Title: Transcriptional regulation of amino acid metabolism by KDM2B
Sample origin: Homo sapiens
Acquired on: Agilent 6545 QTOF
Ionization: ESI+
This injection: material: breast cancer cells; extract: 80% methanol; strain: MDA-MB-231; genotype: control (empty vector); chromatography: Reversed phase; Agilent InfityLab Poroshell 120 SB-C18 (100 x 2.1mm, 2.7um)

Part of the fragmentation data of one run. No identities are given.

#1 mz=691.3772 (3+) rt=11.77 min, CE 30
(166.085,76)
(200.069,48)
(221.092,46)
(246.076,88)
(263.101,100)
(280.129,95)
(325.188,52)
(396.226,57)
(414.233,84)
(513.302,58)

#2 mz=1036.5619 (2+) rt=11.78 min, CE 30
(228.135,37)
(230.151,62)
(280.129,43)
(299.174,35)
(325.188,49)
(396.225,83)
(414.238,100)
(513.301,53)
(715.390,36)
(852.463,32)

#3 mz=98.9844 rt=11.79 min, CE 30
(55.055,1)
(56.050,1)
(58.066,1)
(71.050,1)
(80.975,1)
(82.029,1)
(83.086,2)
(98.985,100)

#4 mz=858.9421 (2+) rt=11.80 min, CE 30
(201.123,73)
(229.118,87)
(243.134,15)
(300.157,77)
(1017.585,100)
(1018.573,45)
(1203.630,41)
(1204.653,19)
(1318.680,42)
(1319.677,27)

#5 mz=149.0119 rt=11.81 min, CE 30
(54.957,15)
(84.961,100)
(106.992,16)

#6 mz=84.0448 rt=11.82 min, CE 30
(55.055,20)
(56.050,23)
(56.966,1)
(71.952,1)
(84.045,100)

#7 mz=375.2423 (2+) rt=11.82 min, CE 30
(58.066,18)
(83.050,100)
(98.097,9)
(113.060,8)
(115.075,8)
(116.108,19)
(127.075,9)
(140.144,17)
(158.117,75)
(159.121,4)

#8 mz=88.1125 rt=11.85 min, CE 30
(56.050,5)
(60.082,3)
(69.071,3)
(70.066,100)
(72.045,2)
(72.999,11)

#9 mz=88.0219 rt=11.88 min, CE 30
(56.050,5)
(60.082,3)
(69.071,7)
(70.066,100)
(72.999,11)

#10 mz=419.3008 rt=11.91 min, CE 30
(57.071,16)
(71.086,35)
(85.102,20)
(149.023,29)
(374.243,100)
(375.247,15)

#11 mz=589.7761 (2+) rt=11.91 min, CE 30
(86.097,66)
(114.055,19)
(136.076,39)
(159.093,100)
(216.114,23)
(244.108,25)
(329.161,20)
(349.150,23)
(358.149,17)
(542.235,34)

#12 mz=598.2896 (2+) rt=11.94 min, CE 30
(86.097,84)
(114.055,15)
(136.076,20)
(159.091,100)
(244.108,22)
(329.161,24)
(349.150,16)
(357.156,20)
(358.150,19)
(542.233,37)

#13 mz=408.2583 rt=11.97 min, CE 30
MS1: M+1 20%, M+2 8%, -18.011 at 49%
(57.071,54)
(58.066,70)
(95.086,30)
(97.065,42)
(109.052,26)
(123.082,38)
(133.068,50)
(297.259,100)
(347.375,29)
(375.247,31)

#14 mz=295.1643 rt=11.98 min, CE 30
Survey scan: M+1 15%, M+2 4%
(73.040,9)
(175.112,3)
(179.070,2)
(217.121,6)
(235.132,100)
(236.137,6)
(236.879,4)
(254.888,3)

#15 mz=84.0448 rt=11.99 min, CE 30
(55.055,19)
(56.050,21)
(56.966,1)
(67.055,1)
(68.025,1)
(84.045,100)

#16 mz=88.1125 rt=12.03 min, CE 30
(56.050,4)
(60.082,3)
(69.071,3)
(70.066,100)
(72.045,3)
(72.999,10)

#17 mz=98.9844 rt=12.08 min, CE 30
(55.055,1)
(58.066,1)
(70.066,1)
(71.050,1)
(79.055,1)
(80.974,1)
(83.086,1)
(86.945,1)
(98.985,100)

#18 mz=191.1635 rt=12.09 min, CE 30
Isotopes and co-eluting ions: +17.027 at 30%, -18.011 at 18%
(57.071,19)
(59.050,100)
(93.038,10)
(113.964,16)
(127.956,10)
(128.951,28)
(145.101,62)
(145.967,23)
(148.113,16)
(173.096,32)

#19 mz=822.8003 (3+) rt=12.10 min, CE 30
(185.164,29)
(217.154,38)
(243.098,100)
(342.165,50)
(698.397,39)
(703.726,41)
(704.061,51)
(704.396,30)
(1069.091,55)
(1069.587,44)

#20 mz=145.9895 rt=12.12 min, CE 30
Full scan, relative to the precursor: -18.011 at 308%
(56.794,24)
(70.037,100)
(97.735,34)

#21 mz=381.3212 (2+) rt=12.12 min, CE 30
(57.071,9)
(58.066,97)
(70.387,11)
(140.144,100)
(141.147,9)
(354.837,7)
(451.335,8)
(478.356,13)
(590.479,23)
(604.490,9)

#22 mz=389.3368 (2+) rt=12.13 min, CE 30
(58.066,89)
(71.310,9)
(88.076,6)
(129.055,6)
(133.087,8)
(140.144,100)
(463.375,7)
(588.492,11)
(606.511,9)
(620.519,9)

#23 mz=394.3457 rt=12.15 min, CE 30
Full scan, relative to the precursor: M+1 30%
(59.050,7)
(97.065,7)
(250.113,6)
(279.003,6)
(381.820,9)
(394.348,100)

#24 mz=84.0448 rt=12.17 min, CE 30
(55.055,20)
(56.050,20)
(56.966,1)
(71.952,1)
(84.045,100)

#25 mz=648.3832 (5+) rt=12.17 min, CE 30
(704.144,95)
(796.465,61)
(867.512,46)
(867.850,94)
(868.191,46)
(906.201,67)
(938.202,73)
(938.528,100)
(938.883,67)
(939.211,50)

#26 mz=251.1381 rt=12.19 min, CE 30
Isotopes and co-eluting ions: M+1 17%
(59.050,2)
(98.985,21)
(121.101,3)
(123.080,4)
(141.001,3)
(149.132,3)
(163.111,100)
(164.115,5)
(205.123,4)
(219.049,7)

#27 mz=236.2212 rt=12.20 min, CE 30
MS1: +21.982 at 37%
(57.071,20)
(59.050,12)
(86.097,47)
(141.001,23)
(159.064,23)
(179.106,44)
(190.125,11)
(219.049,100)
(220.052,12)

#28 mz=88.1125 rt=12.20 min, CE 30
(56.050,4)
(60.082,3)
(69.071,4)
(70.066,100)
(72.045,2)
(72.999,13)

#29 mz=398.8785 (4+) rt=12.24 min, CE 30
(140.143,100)
(141.145,12)
(601.555,11)
(602.059,11)
(657.611,13)
(658.123,10)
(1062.955,11)
(1063.975,11)
(1175.076,11)
(1176.070,12)

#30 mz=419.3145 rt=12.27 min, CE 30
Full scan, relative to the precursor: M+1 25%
(57.071,43)
(71.086,100)
(72.090,2)
(85.102,50)
(149.023,81)
(150.027,4)
(167.035,4)
